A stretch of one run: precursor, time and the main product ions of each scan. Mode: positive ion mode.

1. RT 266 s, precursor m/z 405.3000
mass	Intensity %
57.0261	40.0
69.0841	18.6
71.0890	87.7
91.0261	20.2
98.9850	14.2
99.9760	11.8
100.9750	21.9
102.0221	13.6
123.0450	17.2
148.9670	100.0
150.9130	19.8
166.9371	18.7
173.0900	14.1
195.1050	11.0
222.0680	12.9
222.9750	16.7
224.1600	49.4
225.1190	29.4
226.0970	29.9
226.9680	37.7
228.0530	89.5
240.1510	20.9
240.9190	16.4
241.2380	11.7
241.9950	17.9
279.2450	19.3
298.1190	59.7
300.0781	14.7
301.0860	12.5
301.9230	24.1
307.1161	13.4
307.9980	14.5
311.1810	20.3
316.0861	17.3
377.2040	14.0
387.3940	12.8

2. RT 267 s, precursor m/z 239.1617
mass	Intensity %
54.9030	6.2
56.8970	8.9
59.0060	11.5
60.0890	24.8
67.0130	5.9
73.0760	15.3
73.9520	9.6
83.0041	17.1
86.0561	100.0
89.0810	11.0
90.0100	7.0
90.9580	27.6
92.0791	15.6
93.0710	9.3
95.0910	20.4
102.9481	9.0
104.0241	28.5
105.0070	8.8
109.0161	5.8
116.9030	17.7
124.9970	99.3
126.1150	18.2
127.9881	11.2
130.0001	7.5
134.9591	56.9
146.9230	10.0
157.9200	15.5
164.1000	11.1
168.9640	10.9
170.8930	6.1
181.1770	12.6
183.9580	51.4
209.9290	7.0
213.8911	11.4
222.0440	58.1
225.1651	9.1

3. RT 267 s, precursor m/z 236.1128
mass	Intensity %
56.9231	40.0
57.9920	11.7
58.9170	6.3
76.9390	8.4
84.9791	5.8
95.0490	53.1
101.0240	4.0
102.0771	7.6
103.9770	3.3
105.0500	7.6
140.9980	48.2
157.0701	5.8
158.9960	4.3
179.0051	7.0
180.0921	36.1
218.9680	100.0

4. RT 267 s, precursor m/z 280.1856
mass	Intensity %
56.9890	15.8
57.9700	10.1
81.0301	5.3
101.0300	9.6
113.1290	4.3
123.1210	3.7
148.9671	100.0
149.9460	96.4
168.1380	4.0
202.0381	6.5
216.1850	3.6
234.0121	3.0
238.9561	3.2

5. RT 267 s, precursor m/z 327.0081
mass	Intensity %
56.9370	4.7
73.0691	5.6
80.9731	6.1
84.0130	6.2
91.0531	4.2
94.9830	4.6
97.0631	3.4
99.0331	35.3
123.1030	14.5
143.1280	6.1
154.1760	5.9
184.1870	3.6
187.0770	4.0
202.0990	5.9
216.2390	3.4
221.0750	84.6
224.9730	17.0
226.9140	5.3
232.9721	3.2
239.0730	100.0
245.2000	5.5
246.9930	3.5
251.8981	10.1
259.0991	4.6

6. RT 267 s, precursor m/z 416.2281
mass	Intensity %
73.0021	29.4
74.0010	5.6
85.0501	4.3
90.9381	29.0
98.9230	13.1
100.8930	13.5
109.0790	3.8
110.8850	8.6
119.0940	100.0
120.0900	50.9
123.1120	25.7
129.1011	43.5
133.8901	4.3
135.8750	4.0
143.1410	3.0
146.8970	5.4
202.0640	13.0
213.7641	4.0
214.9860	10.4
216.0381	49.4
221.1271	3.5
249.2730	3.1
273.0941	5.1
284.2970	4.4
298.1941	5.9
303.2520	7.8
340.2910	5.4
345.0340	7.8
345.8590	40.1
346.1930	13.3
351.9910	5.5
370.1521	10.0
389.2100	3.2
398.2361	6.0
399.1771	7.9
399.7590	3.6

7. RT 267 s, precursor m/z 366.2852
mass	Intensity %
58.9260	70.7
71.0111	19.8
87.9900	19.5
88.9700	17.0
97.0550	12.9
101.0320	100.0
112.9410	7.6
143.1260	8.1
157.2061	31.7
158.1430	7.6
158.8790	6.8
161.0100	10.2
168.8171	10.6
172.9970	6.4
184.7970	6.8
193.0620	13.3
205.0520	10.9
215.1250	7.7
224.8800	17.5
229.9601	8.1
240.2060	13.8
242.9490	9.3
256.9870	28.1
257.9110	8.1
264.8530	16.3
271.2090	14.7
284.1960	7.4
297.7041	7.9
301.8670	10.1
306.0760	12.3
313.2921	13.0
328.0311	10.0
330.1420	6.2
331.0410	22.2
338.3050	10.0
349.1070	16.2

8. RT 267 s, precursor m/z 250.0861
mass	Intensity %
54.9190	22.2
56.8971	56.5
57.9130	38.9
58.9350	20.5
78.9590	23.5
82.9860	14.7
84.0530	57.1
90.9270	21.2
97.0370	18.4
99.0921	78.1
101.0221	75.4
102.0220	49.6
105.0720	15.7
115.0710	25.1
118.0761	16.3
119.0321	24.7
127.0141	14.4
133.1060	18.6
139.8280	15.6
140.1830	17.1
144.9750	42.1
159.1090	42.7
160.9290	24.1
161.9670	40.1
193.9470	45.6
198.9630	15.6
202.0020	100.0
204.0890	44.5
205.8950	17.3
206.2651	17.1
216.0840	23.9
226.9780	26.4
228.8780	21.7
230.1220	15.4
232.1011	58.4
239.9620	15.5

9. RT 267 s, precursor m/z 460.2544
mass	Intensity %
91.0530	23.4
91.9411	8.9
123.0851	8.6
148.8850	48.0
149.8710	44.7
167.0110	70.1
168.0260	27.9
216.1320	24.4
221.0731	63.7
222.0171	44.0
225.0240	84.5
226.0161	58.9
227.1310	11.9
228.1320	6.2
239.1340	64.8
240.0260	89.6
243.1531	12.4
246.1220	26.5
281.0870	7.3
282.0601	15.6
285.2561	5.8
285.9850	7.6
295.0421	13.0
296.2200	44.8
299.0400	36.4
300.0500	100.0
314.0740	11.7
320.9581	5.6
333.2131	7.6
355.0860	6.6
355.9660	14.6
360.3460	14.1
368.0850	5.7
369.9341	16.8
370.2460	6.4
442.3100	10.4

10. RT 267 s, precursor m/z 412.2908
mass	Intensity %
56.9500	45.9
58.9750	100.0
72.9591	13.0
83.0220	17.3
86.9920	78.6
98.9850	11.4
100.1160	74.5
101.0431	37.8
109.0690	51.2
112.1110	14.4
115.0690	16.5
135.8720	13.1
142.1530	12.2
151.0190	25.7
166.8691	52.6
168.2090	12.1
168.9101	11.0
178.1770	13.8
182.0080	12.7
183.9280	36.3
198.0911	20.5
204.1810	11.4
210.2220	24.4
234.1210	11.6
235.1710	25.6
285.0490	11.0
300.9000	22.3
328.0320	67.5
331.7220	21.8
337.8990	14.8
343.8720	19.3
348.8050	11.3
353.2361	22.6
354.0190	15.9
366.0420	17.8
383.9350	23.2

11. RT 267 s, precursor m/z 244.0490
mass	Intensity %
54.9831	86.9
56.9131	10.3
57.9810	4.8
62.0110	4.5
73.0431	28.4
81.0520	7.4
83.0510	100.0
84.9630	70.1
86.0390	3.7
102.0290	18.4
103.0230	16.0
111.9660	5.9
121.0461	3.8
123.0720	7.0
124.0991	4.0
130.0400	4.3
131.9620	4.6
141.0601	3.8
144.0350	7.6
157.9531	4.3
159.9710	22.0
164.0470	5.9
170.0261	3.3
187.9760	3.6
203.0750	3.5
215.9570	8.4
226.0181	29.5

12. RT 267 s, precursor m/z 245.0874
mass	Intensity %
54.9280	21.8
70.9220	3.1
81.0370	3.1
83.0770	15.9
84.0940	23.3
86.0400	9.2
98.9631	19.8
99.9581	4.0
102.0020	4.4
109.0191	3.0
113.9971	3.6
121.0521	3.8
126.0320	5.5
139.9611	14.4
144.8740	14.0
147.0840	3.0
158.9800	3.5
160.9070	13.5
162.9520	15.3
165.9920	7.9
174.9091	3.9
185.0920	3.8
199.0191	4.1
201.9780	5.2
204.0370	84.0
217.0310	10.6
221.9921	100.0
227.0680	11.4

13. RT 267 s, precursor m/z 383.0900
mass	Intensity %
71.0951	3.4
126.1060	23.3
134.9990	3.0
160.0660	5.4
202.9761	4.5
215.9951	49.5
233.9301	3.3
241.9850	100.0
246.8690	3.9
260.0211	21.0
327.1570	8.4

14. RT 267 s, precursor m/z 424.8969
mass	Intensity %
90.9150	47.8
99.0960	18.9
99.9600	9.4
102.0510	4.0
220.9430	100.0
224.7680	3.9
234.2160	4.1
288.8530	38.2
289.2630	9.1
301.9080	5.7
302.2210	17.6
306.8051	5.3
346.3830	6.2
357.0020	4.2
384.8051	26.1
385.6880	3.5
407.1230	6.5

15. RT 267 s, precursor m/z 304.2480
mass	Intensity %
54.9350	6.5
68.9431	39.6
70.9831	4.3
73.0371	5.2
81.0170	4.9
99.0530	15.9
101.9061	3.4
111.1230	100.0
113.1390	24.2
141.8980	4.2
142.9750	5.4
153.0041	3.7
199.2250	9.0
215.2361	8.6
286.2110	5.2
287.2570	5.5

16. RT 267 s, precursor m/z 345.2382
mass	Intensity %
81.1040	3.4
101.9560	17.8
123.1510	4.0
204.0010	35.0
222.0201	100.0
327.2170	4.2
328.0230	3.4

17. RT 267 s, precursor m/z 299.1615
mass	Intensity %
54.9161	25.7
57.0151	87.5
66.9950	11.4
68.9751	11.7
70.9931	16.0
80.9780	30.6
82.9120	27.8
84.9471	13.3
90.9790	22.1
92.9990	14.8
95.0510	20.9
97.0870	21.2
99.0501	29.6
106.9861	14.9
121.1050	19.6
123.0890	11.6
125.0701	8.2
130.9271	11.8
134.9920	9.7
173.0120	9.7
199.1880	13.6
214.9750	8.1
226.7761	10.0
229.1211	15.0
231.1300	7.9
239.2471	8.0
243.0520	10.5
253.2390	8.4
255.1860	11.3
266.7961	9.0
271.0760	9.4
281.0580	100.0
281.7710	11.1
282.1960	11.7
282.9370	62.0
285.0340	14.8

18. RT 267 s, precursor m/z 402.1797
mass	Intensity %
57.0241	34.9
71.0070	57.0
75.0100	16.8
84.9061	46.4
91.0540	17.6
99.1141	24.6
100.9840	19.0
102.0840	32.2
148.9010	91.3
149.9100	18.7
166.0361	34.3
169.0030	29.5
221.1441	22.0
223.1660	31.2
224.1500	45.4
225.0881	33.4
225.9970	26.3
226.8831	100.0
227.2430	55.6
228.0491	78.7
230.1631	29.2
240.0090	48.5
241.0210	62.2
242.0551	71.9
264.1220	22.6
267.1900	17.1
268.7961	21.9
295.9550	21.4
297.1801	50.7
297.8360	23.8
298.1890	67.5
298.7121	18.4
302.0540	33.1
314.0901	15.2
314.9910	17.3
316.0930	36.4

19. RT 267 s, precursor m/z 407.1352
mass	Intensity %
84.0570	15.0
93.0590	16.1
98.9890	19.9
102.0980	100.0
123.1320	45.4
134.9240	12.8
142.9230	23.9
144.8601	22.4
145.9901	44.3
155.0891	13.9
165.9840	15.8
182.8701	13.7
202.1011	37.6
207.1730	20.2
210.8401	15.3
226.0510	17.6
227.2350	30.5
234.0090	14.5
241.1900	11.8
247.0830	14.2
256.2100	13.3
270.9380	71.0
284.0580	18.3
285.2200	11.7
292.7600	42.8
293.1620	22.4
307.1691	35.7
334.1470	11.9
335.1020	32.0
338.7241	35.9
345.9980	12.1
357.0340	92.9
357.3730	29.9
363.1461	16.9
378.9091	19.2
398.4150	21.2

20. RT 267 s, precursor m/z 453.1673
mass	Intensity %
71.0460	22.3
95.0580	18.7
135.0740	17.3
152.8590	21.8
169.1280	16.3
171.0190	64.4
172.9620	19.8
183.0380	24.4
193.9581	17.1
210.2630	34.0
227.0780	24.5
239.1800	18.8
241.1081	38.2
257.0381	16.0
258.7340	22.8
269.0500	20.3
272.8540	39.2
289.2220	17.9
290.1590	29.7
299.0400	22.1
303.3190	27.9
323.1280	16.7
332.9710	56.1
339.2340	26.3
352.9781	26.0
357.4361	29.4
358.4440	37.1
360.2860	17.8
382.7250	21.4
393.3420	18.9
407.2201	66.6
408.3790	22.7
410.7370	22.1
417.3740	39.2
435.0760	100.0
435.3911	78.5

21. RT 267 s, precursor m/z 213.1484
mass	Intensity %
54.9071	47.9
56.9721	44.9
58.9200	8.7
66.9390	10.1
68.9110	100.0
70.9890	13.7
72.9600	7.7
79.0150	7.6
80.9990	15.3
83.0560	10.2
85.0580	14.7
86.1020	7.5
90.9980	6.4
95.0190	20.4
97.0921	20.0
99.0410	51.5
105.0431	7.3
108.9091	18.3
111.1210	13.7
120.9240	17.8
125.1571	14.5
126.0760	13.0
129.0880	6.5
135.0900	18.0
137.0761	15.2
139.0120	5.9
141.0670	28.0
141.9930	6.7
149.0990	10.9
153.0100	6.4
157.0030	34.9
169.1320	6.8
171.0920	11.7
177.0120	7.5
184.8141	7.0
195.0991	13.5

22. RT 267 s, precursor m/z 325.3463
mass	Intensity %
54.9060	12.7
57.0140	100.0
58.9351	13.2
67.0671	13.9
68.9301	19.2
71.0781	58.5
82.9650	42.6
85.0120	57.1
90.8990	10.9
95.0081	8.1
97.0800	37.4
101.0910	11.3
112.9530	13.4
114.9630	8.2
123.1460	11.9
125.0320	11.2
127.1400	7.7
134.9741	7.8
137.0270	11.6
138.9740	8.9
143.0450	8.4
158.0420	15.9
159.0971	8.0
171.0790	8.9
181.0360	10.5
188.8460	8.6
195.0571	8.9
203.2041	13.8
232.9770	13.2
237.0041	11.5
252.8771	8.9
266.9040	9.9
273.1561	8.4
279.1130	8.2
289.1450	17.7
307.0961	34.5

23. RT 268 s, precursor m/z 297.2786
mass	Intensity %
56.9280	13.3
69.0291	14.8
71.0100	10.8
73.0030	18.6
74.9570	3.4
79.0520	3.7
81.1151	27.1
83.0230	11.2
86.9900	3.2
91.0760	44.7
93.0580	8.3
97.0790	5.6
109.0140	3.0
111.0710	3.7
121.1331	4.5
181.2150	3.2
225.0980	55.4
225.7660	4.2
226.0941	8.5
226.9760	100.0
228.9940	11.6
280.9821	14.5
282.9280	22.2

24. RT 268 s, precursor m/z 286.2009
mass	Intensity %
54.9310	15.5
57.0280	100.0
68.9390	27.4
70.9001	46.1
81.0081	39.5
82.9830	46.5
84.0480	16.5
85.0390	50.7
95.1160	16.7
97.0520	20.5
99.0651	52.7
100.0290	30.0
101.9600	35.6
103.9410	20.4
105.0740	25.4
123.9780	13.5
136.0201	14.9
139.0730	20.7
142.0940	19.0
143.0931	39.1
144.0870	25.8
145.0631	42.8
152.8941	36.7
159.9910	14.1
160.8710	29.9
162.9050	35.5
176.2221	14.8
180.9810	16.3
216.9420	19.5
219.0891	48.4
223.1620	17.8
240.0400	16.9
244.8371	34.9
251.1351	38.7
268.1121	27.4
269.8681	15.5

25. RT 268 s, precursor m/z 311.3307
mass	Intensity %
56.9921	11.1
58.9870	4.7
68.9601	4.1
73.0321	18.4
82.9310	4.4
90.9831	20.8
97.0671	3.1
221.0990	70.5
225.0300	36.6
226.9870	10.3
239.0280	100.0
293.0810	4.1

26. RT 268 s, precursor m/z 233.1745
mass	Intensity %
54.9630	34.2
56.9400	100.0
57.8941	13.4
58.9621	80.3
70.9020	13.3
81.1000	27.6
84.9800	53.8
95.0670	24.3
101.0721	22.5
102.0630	19.7
105.0100	33.2
111.0590	19.5
118.1480	12.9
120.9980	46.6
126.0141	13.8
130.0320	11.0
131.0920	24.5
135.1140	35.8
143.1200	16.3
145.0630	41.5
151.1061	23.9
159.0100	38.5
161.1651	16.2
163.0851	16.2
168.1370	11.7
168.9990	12.6
170.9461	19.0
172.9800	46.2
175.0150	24.4
176.9640	44.5
187.0040	59.3
189.0640	40.5
191.0700	31.9
195.0100	20.1
205.1341	33.2
215.0481	68.9

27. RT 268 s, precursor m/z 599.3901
mass	Intensity %
84.1020	12.5
102.1140	20.3
123.1080	14.7
158.9370	8.4
166.0141	12.1
184.0800	100.0
199.1660	4.7
202.2500	13.5
216.1320	69.9
241.9580	10.6
284.2180	3.2
285.1431	9.8
297.8221	8.8
298.2240	100.0
302.0570	6.7
324.3551	3.2
345.2690	3.6
363.0271	3.8
385.1801	44.5
416.2671	7.1
424.4190	4.4
424.9290	3.3
459.2451	3.3
467.3850	7.7
499.2740	28.8

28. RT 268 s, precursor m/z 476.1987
mass	Intensity %
102.0751	31.3
149.0140	52.1
149.9560	36.5
167.0480	52.0
168.0091	20.1
168.9760	17.6
203.2470	12.9
221.1020	18.1
221.9220	22.2
222.2591	23.0
222.9820	87.2
224.9800	26.4
226.0161	76.8
226.9960	40.3
228.0890	19.9
239.0750	37.7
239.9981	100.0
241.0820	69.5
242.0940	54.2
284.1530	19.5
295.1140	16.1
296.0420	24.6
296.6850	13.9
297.0410	30.0
297.9360	40.0
298.9860	31.5
299.7810	40.1
300.2610	25.6
301.0230	55.8
302.0380	57.3
356.1151	36.0
357.4051	16.0
370.2420	30.8
371.0961	18.0
372.2000	87.0
433.2340	16.5

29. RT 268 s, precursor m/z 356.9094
mass	Intensity %
73.0220	26.0
73.9940	5.1
74.9400	4.9
83.9680	5.5
90.9720	100.0
93.0121	6.9
123.1030	7.0
142.8831	3.4
184.2090	5.5
202.0681	11.4
213.2191	3.9
216.2340	6.4
220.8671	72.5
246.1231	3.6
250.2271	9.4
270.8820	18.7
284.9610	26.7
285.8281	7.3
286.9951	47.6
288.7880	8.7
289.1241	8.9
311.1551	4.8
314.8441	4.2
322.1740	6.0
340.8460	3.3

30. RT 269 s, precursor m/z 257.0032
mass	Intensity %
57.0690	40.0
57.9981	11.7
61.9080	6.4
66.9640	5.5
69.0850	12.0
73.0850	5.2
81.0140	43.6
83.1200	7.8
84.0431	23.0
85.0720	20.7
91.0741	5.8
95.0990	14.7
97.0830	8.3
99.1120	7.6
102.0171	100.0
105.0580	6.9
108.1060	14.0
114.9920	5.5
124.1630	7.9
136.0350	18.4
141.0490	9.8
142.1281	15.1
143.0191	33.9
145.0051	19.5
159.1280	6.5
162.0241	8.3
183.1840	6.3
186.9611	6.2
193.0350	35.2
201.2170	7.1
202.1291	52.1
211.0770	6.7
227.0190	7.2
229.0910	8.0
238.9501	8.2
245.2280	7.4

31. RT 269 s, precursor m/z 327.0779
mass	Intensity %
57.0730	3.7
68.9690	4.7
73.0230	10.3
91.0960	7.3
95.1180	6.4
98.9670	35.5
102.0050	4.1
123.0360	7.3
143.1440	6.0
145.0101	3.4
162.1770	3.2
164.0730	3.0
172.0410	3.8
202.0701	9.3
215.8320	3.4
216.1720	4.3
221.0381	75.0
224.9861	35.0
226.8740	3.6
227.2220	3.4
227.9551	3.4
234.0320	5.2
239.1080	100.0
251.9900	6.1

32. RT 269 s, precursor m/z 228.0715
mass	Intensity %
54.9480	100.0
56.0100	49.4
56.9120	15.3
59.9870	26.3
66.9710	6.2
69.0980	7.1
70.9370	7.5
72.9880	21.0
73.9490	9.9
81.0300	6.2
83.0411	44.4
84.0320	36.3
84.8941	11.9
86.9140	17.0
88.0410	11.0
95.1270	10.3
96.0360	3.4
97.0030	3.5
99.0240	6.2
100.9251	3.4
105.0150	3.5
109.1380	3.7
110.0620	4.3
111.0250	3.8
123.1260	7.9
124.0451	4.3
128.0470	3.7
133.0320	4.2
170.9741	3.3
171.9720	4.9
200.0571	16.2
210.1790	4.2
213.8211	3.1
217.9781	5.8

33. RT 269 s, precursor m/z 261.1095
mass	Intensity %
54.9140	43.3
56.9520	53.5
71.0560	19.7
81.0271	15.7
85.0220	14.1
88.9500	13.3
90.8810	14.9
95.0330	36.8
98.0620	18.9
105.0581	22.8
112.1300	21.5
113.0640	41.2
118.9250	29.8
121.0851	25.7
131.0731	22.9
133.0260	35.4
134.9950	13.6
139.1151	20.1
144.9560	38.6
147.0591	28.5
149.0620	36.7
154.9371	28.8
159.9601	72.7
160.8810	20.9
163.1000	17.4
173.0581	21.9
175.0731	18.9
186.9681	15.9
199.1700	21.6
201.1670	27.8
218.8401	31.5
219.1530	27.3
219.9711	15.4
231.1741	16.2
233.8240	16.6
243.1160	100.0

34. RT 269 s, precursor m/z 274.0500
mass	Intensity %
42.9851	5.6
57.0150	9.2
59.8980	5.4
84.9100	10.6
97.0940	6.4
98.9871	9.2
100.8610	4.9
102.0871	6.4
120.9430	6.4
121.8510	6.2
123.1190	6.4
125.1480	5.2
125.9991	7.0
126.9330	6.4
132.8750	4.7
136.0950	8.2
156.9651	7.7
158.9220	7.2
163.1680	6.2
164.0930	8.2
176.0861	7.2
187.9990	5.8
192.0690	9.8
192.9390	6.2
195.1750	7.6
199.1380	6.3
202.0420	100.0
205.9170	4.8
212.2450	7.9
215.0441	6.7
220.1261	57.9
232.1361	8.7
232.8850	5.5
246.0550	7.7
256.0410	10.5
257.2590	5.8

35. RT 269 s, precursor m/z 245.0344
mass	Intensity %
55.0151	15.6
55.9281	3.4
56.9940	5.8
71.0671	3.2
83.0200	14.6
84.0650	15.1
85.0500	11.0
85.9990	3.7
87.0930	3.7
95.0160	4.5
99.0490	19.9
102.0490	3.2
108.9620	4.2
125.9740	6.9
132.9720	4.2
135.0900	4.7
139.9760	5.7
144.9640	16.5
160.9330	10.6
163.0700	15.9
170.0130	4.2
170.9300	4.7
189.0901	4.6
199.2391	3.8
201.9920	11.4
204.0121	100.0
217.0440	5.9
222.1290	83.4
227.0491	10.9

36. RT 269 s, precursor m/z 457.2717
mass	Intensity %
62.9081	5.0
81.1111	6.9
85.0580	4.7
102.0510	98.3
103.1191	8.9
123.0461	44.3
142.8290	4.2
184.0331	23.2
184.7811	14.4
191.2130	5.0
202.1921	23.1
202.9790	9.2
246.0590	21.4
246.9270	6.8
253.0401	5.5
265.1731	19.3
284.1900	10.9
284.8300	11.3
285.2510	28.4
286.1481	4.8
293.2180	4.8
297.0171	4.1
299.0770	4.0
302.2851	12.5
306.2961	13.3
306.7430	7.7
334.7990	7.2
335.2670	100.0
346.2300	6.2
357.2440	16.8
379.4171	5.0
397.0300	4.3
399.4501	5.9
406.6540	5.0
407.2670	56.3
429.2480	4.5

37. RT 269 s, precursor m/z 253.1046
mass	Intensity %
54.8941	9.4
56.9450	62.5
58.9330	19.6
66.9940	8.3
69.0231	31.0
70.8990	12.7
81.0050	32.2
83.1040	19.2
85.0840	13.9
95.1130	28.3
96.9650	11.0
98.9820	93.2
105.0181	10.7
107.0411	15.2
109.0130	20.4
111.0430	10.0
121.1530	10.8
123.0340	28.1
133.0070	10.2
141.0880	63.4
149.1580	14.0
150.9901	19.9
153.0600	9.6
154.9961	7.3
175.0640	14.6
176.9600	7.8
179.0680	33.9
184.9131	8.5
197.1111	100.0
207.0200	7.6
211.1670	10.0
217.0071	10.4
225.0490	18.3
229.0370	46.6
234.9631	9.4
236.2961	8.3

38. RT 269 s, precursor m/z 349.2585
mass	Intensity %
59.0310	12.4
94.9910	9.1
97.0520	3.5
99.1190	10.3
113.0340	7.7
114.9650	3.6
119.1371	9.1
123.1320	3.3
136.9921	5.8
147.0670	100.0
148.9391	19.6
168.8670	3.2
174.8211	4.5
209.9320	3.7
228.9431	60.8
230.8141	3.6
248.9630	4.2
260.0960	9.6
270.7141	5.6
271.1030	9.3
272.7380	3.3
285.0300	3.6
287.1000	3.2
290.3030	4.4
291.0120	3.4
302.8800	3.3
313.0370	10.2
313.3740	3.3
331.1530	13.4

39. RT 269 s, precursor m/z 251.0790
mass	Intensity %
56.9540	9.7
58.9950	100.0
81.0600	3.5
95.0880	8.2
98.9540	17.6
120.0131	8.4
148.9590	18.9
152.9841	6.6
191.0830	5.4
228.0190	5.2
233.1150	11.5

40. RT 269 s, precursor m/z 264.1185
mass	Intensity %
56.9330	9.3
66.9060	5.4
71.0010	8.5
84.9930	5.7
97.9900	5.7
99.8980	10.6
101.0501	21.9
102.0480	6.1
103.9600	6.6
107.9410	4.1
115.0070	5.5
123.1140	12.1
123.9840	4.8
141.0240	7.2
144.0400	21.0
161.9341	9.6
174.1190	6.6
175.9510	7.1
177.0140	4.8
180.1820	5.1
185.2231	6.3
201.8910	19.8
203.8321	23.5
204.1620	16.7
205.0121	9.8
206.1991	9.5
218.1120	4.8
220.1111	21.7
222.0671	100.0
223.9800	8.5
234.2390	6.9
236.1350	8.1
237.7440	7.4
244.1721	4.6
246.0540	15.6
247.0721	5.3

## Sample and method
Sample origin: Homo sapiens
MS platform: Orbitrap Eclipse
Sample: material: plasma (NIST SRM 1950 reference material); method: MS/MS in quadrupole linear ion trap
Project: Maximizing MS/MS Acquisition for Lipidomics Using Capillary Separation and Orbitrap Tribrid Mass Spectrometer
